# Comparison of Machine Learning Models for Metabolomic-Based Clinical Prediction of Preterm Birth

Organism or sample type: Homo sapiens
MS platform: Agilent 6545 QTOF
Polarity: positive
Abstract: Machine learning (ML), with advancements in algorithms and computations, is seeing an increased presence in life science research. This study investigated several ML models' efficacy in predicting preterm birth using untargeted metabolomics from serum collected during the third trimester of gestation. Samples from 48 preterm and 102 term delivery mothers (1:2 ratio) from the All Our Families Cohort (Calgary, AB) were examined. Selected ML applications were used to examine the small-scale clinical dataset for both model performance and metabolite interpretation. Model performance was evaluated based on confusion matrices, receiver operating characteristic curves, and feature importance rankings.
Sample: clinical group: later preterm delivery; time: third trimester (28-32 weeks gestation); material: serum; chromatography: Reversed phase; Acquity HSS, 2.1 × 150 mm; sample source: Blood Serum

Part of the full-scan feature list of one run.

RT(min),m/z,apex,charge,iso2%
4.30,194.115,2.2e3,-,-
4.30,191.068,1.8e3,-,-
4.30,421.167,1.2e3,-,-
4.30,880.503,9.1e2,-,-
4.30,391.192,6.1e2,-,-
4.31,552.314,2.2e3,-,-
4.31,513.268,7.1e2,1,-
4.31,853.466,6.2e2,1,-
4.31,170.096,5.9e2,-,-
4.31,215.023,5.5e2,-,-
4.31,154.123,4.7e2,-,-
4.31,432.279,2.6e3,-,-
4.31,923.527,1.9e3,-,-
4.31,876.486,1.8e3,1,-
4.31,574.358,1.2e3,1,-
4.31,712.387,1.1e3,-,-
4.32,456.249,1.9e3,1,-
4.33,782.448,1.2e3,-,-
4.33,224.126,7.9e2,-,-
4.33,450.743,5.7e2,-,-
4.33,738.422,1.3e3,-,-
4.33,123.091,5.3e2,-,-
4.33,313.152,4.6e2,-,-
4.34,196.050,2.9e3,-,-
4.34,176.065,2.2e3,-,-
4.34,275.137,1.8e3,-,-
4.34,125.071,1.2e3,-,-
4.34,225.110,1.1e3,-,-
4.34,835.473,4.7e2,-,-
4.34,400.219,1.8e3,1,-
4.34,165.102,1.5e3,-,-
4.34,489.222,9.3e2,-,-
4.34,501.872,9.2e2,3,-
4.34,744.320,8.0e2,2,-
4.34,198.047,7.5e2,-,-
4.35,781.445,3.3e3,-,-
4.35,251.125,2.0e3,-,-
4.35,386.203,1.7e3,1,-
4.35,214.106,8.9e2,-,-
4.35,376.656,7.7e2,-,-
4.35,441.738,6.3e2,2,-
4.35,685.419,5.3e2,-,-
4.35,376.906,5.3e2,-,-
4.35,438.735,5.2e2,-,-
4.35,431.248,4.9e2,-,-
4.35,780.434,4.9e2,-,-
4.35,838.503,5.9e2,-,-
4.36,139.075,2.7e3,-,-
4.36,419.756,1.7e3,-,-
4.36,247.141,1.4e3,-,-
4.36,825.469,7.8e2,-,-
4.36,489.556,5.3e2,-,-
4.36,583.310,9.6e2,1,-
4.36,430.747,7.8e2,-,-
4.36,349.217,5.2e2,-,-
4.37,114.091,2.6e3,-,-
4.37,863.500,8.1e2,-,-
4.37,243.120,7.7e2,-,-
4.37,402.199,5.3e2,-,-
4.38,248.125,2.6e3,-,-
4.38,420.258,8.9e2,-,-
4.38,609.344,7.5e2,-,-
4.38,447.734,5.8e2,-,-
4.38,174.111,5.1e2,-,-
4.38,621.342,4.8e2,-,-
4.38,816.461,1.5e3,-,-
4.38,779.432,1.0e3,-,-
4.38,770.429,6.3e2,-,-
4.38,624.336,5.1e2,-,-
4.38,217.098,4.6e2,-,-
4.39,303.141,2.1e3,1,-
4.39,161.057,9.6e2,-,-
4.39,166.122,7.5e2,-,-
4.39,823.455,7.3e2,1,-
4.39,238.104,4.7e2,-,-
4.39,721.389,1.0e3,1,-
4.39,451.214,9.0e2,-,-
4.40,173.108,1.7e3,-,-
4.40,239.089,1.5e3,-,-
4.40,235.070,1.2e3,-,-
4.40,620.340,1.1e3,-,-
4.40,427.754,1.0e3,2,-
4.40,975.581,8.0e2,1,-
4.40,441.246,5.6e2,-,-
4.40,446.725,5.0e2,-,-
4.41,377.177,7.3e2,-,-
4.41,330.227,6.1e2,-,-
4.41,528.289,5.5e2,-,-
4.41,438.741,6.5e2,-,-
4.41,252.066,5.2e2,-,-
4.42,300.180,6.7e2,-,-
4.42,109.100,9.5e2,-,-
4.42,380.253,8.9e2,-,-
4.42,154.085,5.0e2,-,-
4.43,303.167,1.2e3,-,-
4.43,506.277,1.0e3,-,-
4.43,169.120,9.7e2,-,-
4.43,231.089,9.2e2,-,-
4.43,69.070,9.1e2,-,-
4.44,892.512,2.4e3,1,-
4.44,608.340,2.2e3,-,-
4.44,663.382,1.4e3,-,-
4.44,192.100,1.3e3,-,-
4.44,849.490,1.0e3,-,-
4.44,183.101,7.6e2,-,-
4.44,497.773,6.8e2,-,-
4.44,358.220,5.7e2,-,-
4.44,746.419,1.7e3,1,16
4.44,263.115,1.2e3,-,-
4.44,394.168,1.0e3,2,-
4.44,666.382,9.2e2,-,-
4.44,283.114,7.1e2,-,-
4.44,771.362,5.1e2,-,-
4.45,486.281,1.5e3,-,-
4.45,471.223,8.2e2,-,-
4.45,516.759,7.3e2,2,-
4.45,685.423,6.6e2,1,-
4.45,649.369,6.2e2,-,-
4.45,253.104,2.4e3,-,-
4.45,193.084,2.3e3,-,-
4.45,475.290,1.9e3,2,-
4.45,287.175,1.0e3,-,-
4.45,253.153,6.9e2,-,-
4.45,343.217,6.4e2,2,-
4.45,209.115,4.8e2,-,-
4.45,506.779,4.6e2,-,-
4.46,191.068,1.8e3,-,-
4.46,258.131,1.8e3,-,-
4.46,682.377,5.3e2,-,-
4.46,476.303,1.9e3,-,-
4.46,285.130,1.2e3,-,-
4.47,987.559,1.1e3,1,-
4.47,465.193,7.2e2,-,-
4.47,222.110,6.8e2,-,-
4.47,204.100,6.5e2,-,-
4.47,257.099,2.0e3,-,-
4.47,494.275,8.7e2,1,-
4.47,433.280,8.0e2,-,-
4.47,491.321,6.2e2,-,-
4.47,412.220,5.8e2,-,-
4.47,503.269,5.3e2,-,-
4.47,426.764,4.7e2,-,-
4.48,255.120,1.3e3,-,-
4.48,286.201,8.6e2,-,-
4.48,486.782,7.6e2,-,-
4.49,174.128,2.0e3,1,-
4.49,483.287,1.0e3,2,-
4.49,126.091,9.1e2,-,-
4.49,460.285,6.3e2,-,-
4.49,502.260,4.8e2,-,-
4.49,341.216,1.9e3,-,-
4.49,101.060,8.2e2,-,-
4.49,190.085,6.2e2,-,-
4.49,331.172,6.2e2,-,-
4.49,379.171,5.2e2,-,-
4.49,494.776,4.7e2,2,-
4.50,848.487,2.6e3,-,-
4.50,407.224,1.6e3,1,-
4.50,240.180,8.2e2,-,-
4.50,254.136,5.7e2,-,-
4.50,404.751,5.2e2,-,-
4.50,201.111,5.0e2,-,-
4.50,344.194,1.6e3,1,-
4.50,936.537,6.4e2,-,-
4.50,512.288,5.8e2,-,-
4.50,179.068,5.3e2,-,-
4.51,120.081,2.8e3,-,-
4.51,156.081,2.6e3,-,-
4.51,185.128,1.4e3,-,-
4.51,258.242,1.3e3,-,-
4.51,175.075,9.4e2,-,-
4.51,760.436,4.7e2,-,-
4.51,530.824,1.5e3,-,-
4.51,553.309,1.0e3,2,-
4.51,562.313,8.8e2,-,-
4.51,927.528,8.7e2,-,-
4.51,549.809,7.8e2,2,-
4.51,774.450,7.5e2,-,-
4.52,511.288,1.5e3,-,-
4.52,960.557,8.6e2,-,-
4.52,694.379,8.0e2,-,-
4.52,505.271,7.3e2,-,-
4.52,301.152,6.1e2,-,-
4.52,398.751,4.8e2,-,-
4.52,319.163,4.6e2,-,-
4.52,731.409,9.0e2,1,-
4.52,934.524,5.8e2,-,-
4.52,504.278,5.4e2,-,-
4.53,531.326,1.1e3,-,-
4.53,890.502,7.2e2,-,-
4.54,561.811,1.2e3,-,-
4.54,138.091,4.9e2,-,-
4.54,192.100,2.9e3,-,-
4.54,541.815,1.1e3,-,-
4.54,857.487,1.0e3,1,29
4.54,560.805,8.0e2,2,-
4.54,170.118,6.8e2,-,-
4.54,495.240,6.1e2,-,-
4.55,985.570,3.1e3,1,-
4.55,229.106,1.4e3,-,-
4.55,210.110,1.0e3,-,-
4.55,793.446,4.7e2,-,-
4.56,552.806,1.3e3,-,-
4.56,152.070,6.0e2,-,-
4.56,166.086,5.9e2,-,-
4.56,253.141,5.7e2,-,-
4.56,269.099,1.3e3,-,-
4.56,542.316,9.3e2,-,-
4.56,226.144,7.0e2,-,-
4.56,364.221,6.5e2,-,-
4.56,470.262,5.1e2,-,-
4.57,617.345,1.5e3,-,-
4.57,182.096,1.2e3,-,-
4.57,313.665,1.2e3,2,-
4.57,258.112,8.9e2,-,-
4.57,568.321,5.1e2,-,-
4.57,482.292,4.9e2,-,-
4.57,695.334,4.6e2,-,-
4.57,567.329,2.0e3,-,-
4.57,224.128,2.0e3,-,-
4.57,249.110,7.3e2,-,-
4.57,587.356,4.9e2,-,-
4.58,294.691,1.9e3,2,-
4.58,597.850,8.1e2,-,-
4.58,613.329,5.5e2,-,-
4.58,359.211,5.1e2,-,-
4.58,544.345,5.1e2,-,-
4.58,678.344,4.6e2,-,-
4.58,180.101,4.6e2,-,-
4.58,608.842,9.3e2,-,-
4.58,605.342,7.7e2,-,-
4.59,196.095,1.4e3,-,-
4.59,931.548,9.6e2,-,-
4.60,358.209,2.4e3,-,-
4.60,959.555,1.5e3,-,-
4.60,586.358,1.4e3,2,-
4.60,217.143,1.2e3,-,-
4.60,520.331,1.2e3,-,-
4.60,283.165,4.6e2,-,-
4.60,617.847,7.7e2,2,-
4.60,614.339,5.4e2,-,-
4.60,605.842,5.0e2,-,-
4.61,212.072,1.4e3,-,-
4.61,273.130,7.4e2,-,-
4.61,123.081,5.8e2,-,-
4.61,199.131,1.3e3,-,-
4.61,616.840,4.7e2,-,-
4.62,402.236,3.3e3,1,-
4.62,209.079,3.3e3,-,-
4.62,481.277,1.3e3,-,-
4.62,193.083,1.3e3,-,-
4.62,331.210,1.2e3,-,-
4.62,615.347,6.4e2,-,-
4.62,313.152,5.1e2,-,-
4.62,416.249,4.8e2,-,-
4.62,347.167,1.4e3,-,-
4.62,117.549,1.0e3,-,-
4.62,239.070,7.3e2,-,-
4.62,660.875,6.1e2,-,-
4.62,664.878,6.1e2,-,-
4.62,104.044,5.4e2,-,-
4.62,227.089,5.4e2,-,-
4.62,559.813,5.0e2,2,-
4.63,211.144,2.7e3,-,-
4.63,239.089,2.1e3,-,-
4.63,128.107,1.2e3,-,-
4.63,616.341,7.9e2,-,-
4.63,968.555,7.4e2,1,-
4.63,842.476,7.1e2,1,-
4.63,476.268,5.8e2,-,-
4.63,58.065,5.0e2,-,-
4.63,641.892,1.1e3,2,-
4.63,150.089,8.5e2,-,-
4.63,220.094,5.3e2,-,-
4.64,225.073,1.3e3,-,-
4.64,221.078,8.1e2,-,-
4.64,777.449,7.8e2,-,-
4.64,205.084,5.9e2,-,-
4.64,97.065,5.4e2,-,-
4.64,661.376,4.6e2,-,-
4.65,663.874,1.2e3,2,-
4.65,475.324,9.0e2,-,-
4.65,805.449,7.7e2,-,-
4.65,515.819,5.1e2,2,-
4.65,719.409,2.1e3,-,-
4.65,672.879,1.1e3,-,-
4.65,451.250,8.7e2,-,-
4.65,679.392,6.4e2,-,-
4.65,571.352,4.7e2,-,-
4.66,469.277,1.5e3,-,-
4.66,652.883,8.8e2,-,-
4.66,465.281,5.9e2,-,-
4.66,139.075,5.2e2,-,-
4.66,137.096,4.6e2,-,-
4.66,527.316,6.2e2,-,-
4.66,423.198,5.7e2,-,-
4.67,385.243,1.5e3,-,-
4.67,400.220,7.0e2,-,-
4.67,212.098,6.3e2,-,-
4.67,689.399,5.6e2,-,-
4.67,129.091,6.2e2,-,-
4.67,694.892,6.1e2,-,-
4.67,430.230,5.5e2,-,-
4.68,183.063,1.3e3,-,-
4.68,673.381,9.0e2,-,-
4.68,622.356,1.2e3,1,-
4.68,265.104,8.8e2,-,-
4.68,454.285,5.7e2,-,-
4.69,286.237,3.1e3,1,-
4.69,626.373,6.8e2,-,-
4.69,708.917,6.1e2,-,-
4.70,137.054,5.7e2,-,-
4.70,680.391,5.3e2,-,-
4.70,217.143,2.3e3,1,-
4.70,261.157,1.5e3,-,-
4.70,728.915,1.2e3,2,-
4.70,695.393,5.8e2,-,-
4.70,750.929,5.1e2,-,-
4.71,699.442,2.4e3,1,-
4.71,283.151,2.2e3,-,-
4.71,350.225,1.8e3,2,-
4.71,163.549,1.7e3,-,-
4.71,719.910,1.0e3,2,-
4.71,697.425,1.0e3,2,-
4.71,671.875,8.2e2,2,-
4.71,531.801,6.8e2,2,-
4.71,670.882,5.9e2,-,-
4.71,213.073,5.8e2,-,-
4.71,916.519,5.8e2,-,-
4.71,291.081,5.7e2,-,-
4.71,267.120,2.7e3,1,-
4.71,369.198,7.5e2,-,-
4.71,189.051,6.5e2,-,-
4.71,888.516,6.3e2,-,-
4.71,752.959,6.3e2,-,-
4.71,716.409,6.2e2,-,-
4.71,143.036,6.1e2,-,-
4.71,211.131,5.5e2,-,-
4.71,270.139,5.2e2,-,-
4.71,738.407,5.1e2,-,-
4.71,112.533,4.9e2,-,-
4.72,728.413,1.7e3,-,-
4.72,774.943,1.1e3,2,-
4.72,364.221,7.9e2,-,-
4.72,625.300,5.3e2,-,-
4.72,238.180,2.6e3,-,-
4.72,103.054,2.6e3,-,-
4.72,830.477,1.5e3,-,-
4.72,783.947,1.4e3,2,-
4.72,283.114,7.8e2,-,-
4.72,564.355,7.1e2,-,-
4.72,726.415,6.9e2,2,-
4.72,885.516,6.3e2,-,-
4.72,805.961,5.8e2,2,-
4.72,602.388,5.1e2,-,-
4.72,953.544,5.1e2,-,-
4.73,727.410,9.1e2,2,-
4.73,587.338,8.6e2,2,-
4.73,750.425,8.5e2,-,-
4.73,782.944,7.9e2,2,-
4.73,357.117,5.3e2,-,-
4.73,734.916,4.6e2,-,-
4.73,678.397,1.8e3,-,-
4.73,733.424,9.1e2,-,-
4.73,775.946,8.1e2,2,-
4.73,734.423,7.7e2,-,-
4.73,679.886,5.2e2,-,-
4.73,301.162,4.6e2,-,-
4.74,194.115,2.6e3,-,-
4.74,861.997,6.3e2,-,-
4.74,643.371,6.0e2,-,-
4.74,172.133,5.9e2,-,-
4.74,145.133,4.7e2,-,-
4.75,216.100,8.2e2,-,-
4.75,838.479,7.9e2,-,-
4.75,452.736,6.5e2,2,-
4.75,749.449,5.7e2,-,-
4.75,839.481,1.4e3,1,-
4.75,279.097,1.2e3,-,-
4.75,597.765,1.0e3,2,-
4.75,810.507,8.7e2,1,-
4.75,753.457,6.9e2,-,-
4.75,461.218,6.9e2,-,-
4.75,790.953,5.5e2,-,-
4.75,502.310,4.9e2,-,-
4.76,251.125,1.8e3,-,-
4.76,917.528,7.0e2,1,-
4.76,411.496,6.6e2,3,-
4.76,168.138,2.6e3,1,-
4.76,830.978,1.1e3,1,-
4.76,921.429,7.4e2,-,-
4.76,253.141,7.0e2,-,-
4.77,592.345,1.7e3,1,-
4.77,329.156,1.1e3,-,-
4.77,416.750,8.9e2,2,-
4.77,608.757,8.7e2,2,-
4.77,289.160,7.2e2,-,-
4.77,424.732,6.0e2,-,-
4.77,536.730,4.8e2,-,-
4.77,218.115,1.4e3,-,-
